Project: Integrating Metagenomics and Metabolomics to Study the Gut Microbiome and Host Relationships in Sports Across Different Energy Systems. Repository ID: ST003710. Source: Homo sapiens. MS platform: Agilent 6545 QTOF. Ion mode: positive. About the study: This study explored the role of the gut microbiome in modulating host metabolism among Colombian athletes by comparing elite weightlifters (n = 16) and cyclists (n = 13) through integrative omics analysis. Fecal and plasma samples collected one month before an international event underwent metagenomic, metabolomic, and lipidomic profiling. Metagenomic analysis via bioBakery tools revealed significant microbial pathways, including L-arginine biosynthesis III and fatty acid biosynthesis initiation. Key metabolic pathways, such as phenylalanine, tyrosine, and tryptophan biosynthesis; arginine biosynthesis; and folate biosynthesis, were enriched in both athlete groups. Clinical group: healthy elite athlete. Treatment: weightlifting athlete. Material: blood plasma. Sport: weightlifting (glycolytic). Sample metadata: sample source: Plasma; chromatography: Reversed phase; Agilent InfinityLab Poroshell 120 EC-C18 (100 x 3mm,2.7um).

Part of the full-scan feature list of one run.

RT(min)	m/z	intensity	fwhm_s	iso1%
17.18	557.457	8.1e3	5	40
17.18	771.575	6.0e3	27	-
17.18	726.562	3.9e3	15	-
17.18	789.563	3.8e3	8	-
17.18	575.500	3.5e3	9	-
17.18	799.542	3.2e3	14	-
17.18	836.663	2.8e3	9	-
17.18	549.452	2.8e3	36	-
17.18	695.506	2.6e3	16	-
17.18	794.510	2.5e3	8	-
17.18	298.380	2.5e3	62	-
17.18	829.609	2.4e3	5	-
17.20	565.403	5.7e3	8	-
17.20	883.495	4.6e3	80	-
17.20	163.148	2.9e3	6	-
17.20	851.790	2.5e3	26	-
17.20	860.620	2.2e3	11	-
17.20	776.614	2.2e3	13	-
17.20	748.611	1.9e3	15	-
17.20	850.605	1.8e3	16	-
17.21	563.468	8.6e3	20	-
17.21	564.398	7.0e3	9	-
17.21	614.535	3.1e3	6	-
17.21	102.092	2.6e3	24	-
17.21	613.443	2.3e3	21	-
17.23	284.332	6.6e3	164	-
17.23	537.536	5.6e3	25	-
17.23	758.223	4.9e3	50	-
17.23	674.506	4.4e3	7	-
17.23	866.502	2.5e3	20	-
17.23	587.457	2.3e3	4	-
17.23	802.589	2.2e3	9	-
17.23	791.625	2.1e3	6	-
17.23	777.580	2.1e3	10	-
17.23	139.112	1.7e3	8	-
17.25	815.215	7.5e3	59	-
17.25	675.534	2.3e3	16	-
17.25	547.521	2.0e3	5	-
17.25	902.815	1.8e3	19	-
17.26	564.472	4.1e3	19	-
17.26	535.378	3.8e3	6	-
17.26	861.273	3.5e3	59	-
17.26	877.805	2.4e3	22	-
17.26	212.237	2.3e3	27	-
17.26	542.479	1.8e3	5	-
17.26	918.813	1.6e3	6	-
17.28	578.128	5.3e3	52	-
17.28	149.045	4.0e3	18	-
17.28	878.473	3.1e3	59	56
17.28	728.572	2.8e3	18	-
17.28	752.521	2.5e3	12	-
17.28	631.485	2.0e3	15	-
17.28	869.635	1.9e3	12	-
17.28	719.578	1.8e3	10	-
17.30	855.576	7.5e3	22	-
17.30	840.486	6.6e3	52	-
17.30	573.450	4.8e3	25	-
17.30	595.433	4.6e3	5	-
17.30	1056.282	4.0e3	55	-
17.30	1073.309	2.8e3	39	-
17.30	538.539	2.6e3	21	-
17.30	559.514	2.6e3	19	-
17.30	898.463	2.5e3	50	-
17.30	1072.309	2.5e3	29	-
17.30	861.509	2.4e3	88	-
17.30	792.668	2.0e3	6	-
17.30	851.497	2.0e3	10	-
17.31	816.215	6.5e3	58	-
17.31	971.745	3.7e3	73	-
17.31	822.755	3.6e3	68	-
17.31	849.775	3.1e3	68	-
17.31	854.656	3.0e3	26	-
17.31	862.272	2.9e3	17	-
17.31	1059.278	2.7e3	35	-
17.31	721.584	2.4e3	57	-
17.31	828.590	2.1e3	9	-
17.31	706.585	1.8e3	14	-
17.31	765.567	1.8e3	7	-
17.33	926.270	3.0e3	14	-
17.33	664.624	2.6e3	11	-
17.33	719.541	1.9e3	14	-
17.33	823.603	1.7e3	9	-
17.35	121.039	7.3e3	6	-
17.35	93.034	7.2e3	4	-
17.35	279.159	6.7e3	5	-
17.35	889.807	5.1e3	55	-
17.35	876.801	3.8e3	46	-
17.35	569.478	3.3e3	6	-
17.35	71.086	3.0e3	12	-
17.35	748.580	2.7e3	106	-
17.35	533.453	2.6e3	36	-
17.35	794.682	2.6e3	10	-
17.35	863.791	2.3e3	14	-
17.35	458.348	2.1e3	13	-
17.35	563.428	1.9e3	7	-
17.36	970.741	5.2e3	62	-
17.36	601.480	5.1e3	19	-
17.36	561.488	5.1e3	32	-
17.36	850.785	4.8e3	46	-
17.36	391.357	4.2e3	12	-
17.36	610.503	3.7e3	6	-
17.36	640.550	2.8e3	14	-
17.36	1067.647	2.8e3	67	76
17.36	823.517	2.2e3	8	-
17.36	1075.305	2.0e3	8	-
17.36	929.481	2.0e3	17	-
17.36	700.598	1.9e3	4	-
17.38	435.348	8.7e3	5	-
17.38	516.425	7.1e3	11	-
17.38	405.374	6.7e3	6	-
17.38	612.518	5.1e3	7	-
17.38	839.235	4.4e3	56	-
17.38	932.509	4.3e3	40	-
17.38	854.624	4.0e3	80	-
17.38	355.285	3.6e3	9	-
17.38	1058.279	3.4e3	56	-
17.38	824.770	2.9e3	64	-
17.38	817.592	2.3e3	4	-
17.38	799.634	2.0e3	17	-
17.38	883.305	2.0e3	12	-
17.40	281.248	7.6e3	20	-
17.40	111.044	4.6e3	7	-
17.40	924.271	3.6e3	15	91
17.40	800.183	3.3e3	61	-
17.40	950.477	3.1e3	41	-
17.40	393.320	2.5e3	6	-
17.40	883.976	2.2e3	8	-
17.40	927.268	2.1e3	8	-
17.40	830.614	1.9e3	12	-
17.40	748.612	1.9e3	8	-
17.40	948.725	1.7e3	10	-
17.41	101.060	8.5e3	4	-
17.41	371.316	6.4e3	4	-
17.41	862.787	3.5e3	47	-
17.41	874.788	3.4e3	49	74
17.41	886.525	3.0e3	73	-
17.41	743.613	3.0e3	23	-
17.41	801.182	2.8e3	74	-
17.41	778.692	2.8e3	19	-
17.41	571.433	2.6e3	33	-
17.41	575.501	2.5e3	24	-
17.41	561.414	2.4e3	5	-
17.41	776.605	2.3e3	5	-
17.41	755.603	2.0e3	7	-
17.41	850.611	1.9e3	6	-
17.41	593.599	1.8e3	5	-
17.43	515.414	6.6e3	20	-
17.43	601.528	6.2e3	11	57
17.43	971.243	5.3e3	62	-
17.43	532.441	4.4e3	22	-
17.43	853.170	4.3e3	62	-
17.43	993.256	4.1e3	52	-
17.43	860.271	3.5e3	54	-
17.43	804.602	3.3e3	16	-
17.43	548.398	2.2e3	4	-
17.43	740.641	2.2e3	25	-
17.43	562.493	2.0e3	11	-
17.43	823.759	1.7e3	11	-
17.44	948.467	7.6e3	64	55
17.44	589.445	6.8e3	7	59
17.44	848.772	5.9e3	48	-
17.44	818.213	3.4e3	60	-
17.44	933.512	2.7e3	94	73
17.44	797.661	2.7e3	7	71
17.44	369.122	2.3e3	8	-
17.44	767.653	1.9e3	22	-
17.46	907.497	6.0e3	43	-
17.46	859.499	5.9e3	72	-
17.46	545.419	5.8e3	14	-
17.46	674.506	3.9e3	23	-
17.46	598.512	3.2e3	6	-
17.46	910.519	3.2e3	61	-
17.46	855.170	2.9e3	50	-
17.46	768.706	2.4e3	21	-
17.46	796.737	2.3e3	41	-
17.46	771.647	2.2e3	7	-
17.46	868.515	1.9e3	17	-
17.48	888.803	7.1e3	60	-
17.48	897.455	3.5e3	80	-
17.48	900.801	3.0e3	50	-
17.48	635.486	2.2e3	9	-
17.49	537.396	7.5e3	16	36
17.49	207.033	5.0e3	6	-
17.49	799.182	4.3e3	38	-
17.49	679.482	3.9e3	149	-
17.49	699.597	3.1e3	74	-
17.49	1074.307	2.7e3	49	-
17.49	550.418	2.7e3	5	-
17.49	566.413	2.5e3	12	-
17.49	893.758	2.2e3	15	-
17.51	741.197	8.1e3	6	66
17.51	297.083	7.6e3	6	-
17.51	430.090	6.4e3	7	-
17.51	599.465	5.4e3	23	61
17.51	225.043	5.3e3	6	-
17.51	797.162	4.4e3	7	68
17.51	155.071	3.2e3	25	-
17.51	869.299	2.7e3	25	-
17.51	453.336	2.6e3	4	-
17.51	765.536	2.4e3	5	-
17.51	223.081	2.2e3	8	-
17.53	100.076	9.0e3	5	-
17.53	431.353	8.9e3	9	30
17.53	69.070	8.6e3	8	-
17.53	1000.791	8.1e3	6	65
17.53	109.101	7.9e3	7	-
17.53	121.101	7.9e3	6	-
17.53	111.117	7.5e3	5	-
17.53	135.117	7.0e3	7	-
17.53	107.086	6.6e3	7	-
17.53	149.133	6.3e3	5	-
17.53	360.325	6.0e3	5	-
17.53	57.070	5.6e3	7	-
17.53	111.081	5.5e3	4	-
17.53	125.096	5.1e3	4	-
17.53	55.055	4.9e3	5	-
17.53	83.086	4.7e3	4	-
17.53	95.086	4.7e3	8	-
17.53	447.347	4.6e3	10	-
17.53	139.112	4.6e3	5	-
17.53	153.128	3.7e3	4	-
17.53	163.149	3.7e3	6	-
17.53	71.086	3.6e3	9	-
17.53	431.088	3.5e3	16	-
17.53	770.050	3.3e3	5	-
17.53	265.253	3.1e3	5	-
17.53	656.512	3.0e3	10	-
17.53	279.094	2.9e3	112	-
17.53	898.651	2.1e3	14	-
17.54	123.117	4.8e3	8	-
17.54	1057.281	3.8e3	47	-
17.54	679.431	3.0e3	13	-
17.54	441.299	2.7e3	6	-
17.54	399.251	2.2e3	26	-
17.54	894.758	1.9e3	10	-
17.56	817.214	5.1e3	59	-
17.56	682.636	3.9e3	17	51
17.56	398.342	3.2e3	10	-
17.56	823.758	2.1e3	8	-
17.58	747.536	4.9e3	5	113
17.58	976.495	2.8e3	36	-
17.58	974.481	2.7e3	34	-
17.58	599.506	1.9e3	12	-
17.59	906.493	9.0e3	44	-
17.59	299.351	6.1e3	48	-
17.59	768.668	4.4e3	40	-
17.59	360.363	4.1e3	125	-
17.59	327.382	3.4e3	138	-
17.59	724.529	2.2e3	6	-
17.59	722.585	2.1e3	11	-
17.59	861.510	2.0e3	6	-
17.59	948.724	1.8e3	8	-
17.59	458.349	1.8e3	14	-
17.61	517.388	6.0e3	4	-
17.61	909.512	5.1e3	44	-
17.61	858.600	2.9e3	16	-
17.61	922.470	2.5e3	120	-
17.61	924.483	2.3e3	35	-
17.61	675.545	2.0e3	11	-
17.61	930.492	1.8e3	27	-
17.63	347.178	6.7e3	5	-
17.63	747.574	6.4e3	122	-
17.63	725.523	5.7e3	5	72
17.63	504.361	5.0e3	5	-
17.63	776.582	3.2e3	21	-
17.63	564.430	2.1e3	4	-
17.64	754.571	3.5e3	28	72
17.64	547.434	2.3e3	10	-
17.64	135.044	2.2e3	8	-
17.64	719.540	2.0e3	24	-
17.64	837.666	1.6e3	13	-
17.66	754.565	4.1e3	13	61
17.66	815.693	2.9e3	29	-
17.66	849.551	2.9e3	26	-
17.66	670.470	2.7e3	5	-
17.66	828.609	2.5e3	16	-
17.66	753.570	2.3e3	6	-
17.66	876.570	2.2e3	17	-
17.66	150.046	2.0e3	6	-
17.66	882.597	2.0e3	13	-
17.68	597.510	6.7e3	9	56
17.68	703.509	5.7e3	6	72
17.68	874.556	2.8e3	16	-
17.68	712.547	2.5e3	18	-
17.68	222.085	2.0e3	8	-
17.69	147.066	7.3e3	11	-
17.69	905.482	5.7e3	34	-
17.69	825.563	4.0e3	12	-
17.69	418.036	2.6e3	10	-
17.69	826.596	2.1e3	11	-
17.69	716.552	2.0e3	4	-
17.69	802.585	1.7e3	6	-
17.69	850.606	1.7e3	11	-
17.69	856.715	1.7e3	8	-
17.71	557.095	4.5e3	12	42
17.71	326.966	3.5e3	10	-
17.71	225.043	3.4e3	9	-
17.71	774.652	3.2e3	6	-
17.71	824.650	2.9e3	69	-
17.71	778.691	2.0e3	12	-
17.71	790.683	2.0e3	5	-
17.71	829.613	1.7e3	7	-
17.73	809.650	7.6e3	28	-
17.73	740.559	3.2e3	27	-
17.73	284.049	3.0e3	8	-
17.73	748.576	3.0e3	12	-
17.73	836.670	3.0e3	15	-
17.73	872.541	2.7e3	13	-
17.73	596.499	2.7e3	8	-
17.73	972.468	2.6e3	13	-
17.73	820.675	2.1e3	8	-
17.73	825.608	1.9e3	9	-
17.73	862.631	1.9e3	17	-
17.74	417.035	8.0e3	13	-
17.74	681.494	7.1e3	6	63
17.74	822.634	6.1e3	25	52
17.74	299.062	4.3e3	11	-
17.74	920.461	3.4e3	46	78
17.74	413.266	3.3e3	7	-
17.74	578.487	2.9e3	8	-
17.74	865.525	2.7e3	36	-
17.74	816.643	2.6e3	25	-
17.74	779.598	1.7e3	10	-
17.76	904.479	8.2e3	20	-
17.76	391.285	6.1e3	6	-
17.76	149.059	4.1e3	17	-
17.76	755.606	3.0e3	31	-
17.76	816.630	3.0e3	17	-
17.76	791.623	2.5e3	32	-
17.76	748.614	2.4e3	30	-
17.76	728.569	2.2e3	23	-
17.76	850.667	2.0e3	10	-
17.76	809.742	1.7e3	14	-
17.77	764.546	5.3e3	9	-
17.77	789.561	5.1e3	17	-
17.77	765.528	3.1e3	22	-
17.77	817.592	2.9e3	16	-
17.77	149.069	2.6e3	11	-
17.77	821.584	2.4e3	18	-
17.77	185.079	2.3e3	25	-
17.77	848.650	2.1e3	23	-
17.77	775.639	2.1e3	14	-
17.77	716.564	1.8e3	7	-
17.79	824.557	9.0e3	21	51
17.79	764.558	4.3e3	15	69
17.79	370.356	4.3e3	15	-
17.79	754.576	3.4e3	20	-
17.79	850.562	2.9e3	14	-
17.79	184.099	2.4e3	31	-
17.79	830.617	2.2e3	17	-
17.79	719.576	1.9e3	26	-
17.79	860.613	1.8e3	13	-
17.79	724.533	1.7e3	6	-
17.81	659.482	8.4e3	6	71
17.81	253.253	8.2e3	7	-
17.81	798.601	6.8e3	29	55
17.81	635.464	6.3e3	17	43
17.81	755.541	4.2e3	25	-
17.81	773.651	3.2e3	10	-
17.81	71.086	3.1e3	5	-
17.81	814.572	2.7e3	17	-
17.81	728.524	2.7e3	11	-
17.81	730.649	2.5e3	20	-
17.81	95.086	2.0e3	18	-
17.81	818.668	1.9e3	11	-
17.81	801.614	1.5e3	6	-
17.82	312.327	6.5e3	8	-
17.82	823.541	5.6e3	21	-
17.82	822.599	3.7e3	17	52
17.82	733.609	3.1e3	16	-
17.82	824.611	3.1e3	50	-
17.82	833.649	2.9e3	7	-
17.82	857.586	2.6e3	18	-
17.82	840.636	2.6e3	11	-
17.82	800.668	2.2e3	28	-
17.82	909.542	2.1e3	13	-
17.82	746.665	2.1e3	7	-
17.82	801.683	2.1e3	34	-
17.82	627.536	2.1e3	15	-
17.84	299.259	4.3e3	6	-
17.84	844.524	2.0e3	19	-
17.86	263.237	4.7e3	13	-
17.86	317.269	3.5e3	5	-
17.86	846.540	2.7e3	16	-
17.86	614.536	2.5e3	4	-
17.86	930.488	2.0e3	11	-
17.86	233.175	2.0e3	9	-
17.87	706.540	8.3e3	24	42
17.87	702.214	6.2e3	7	69
17.87	59.050	4.5e3	24	-
17.87	99.968	3.5e3	25	-
17.87	813.044	3.2e3	18	-
17.87	800.615	3.1e3	32	-
17.87	89.060	3.1e3	32	-
17.87	715.577	3.0e3	5	-
17.87	793.633	2.7e3	9	-
17.87	177.113	2.0e3	35	-
17.87	147.117	1.8e3	6	-
17.89	84.946	7.3e3	21	-
17.89	118.967	4.8e3	23	-
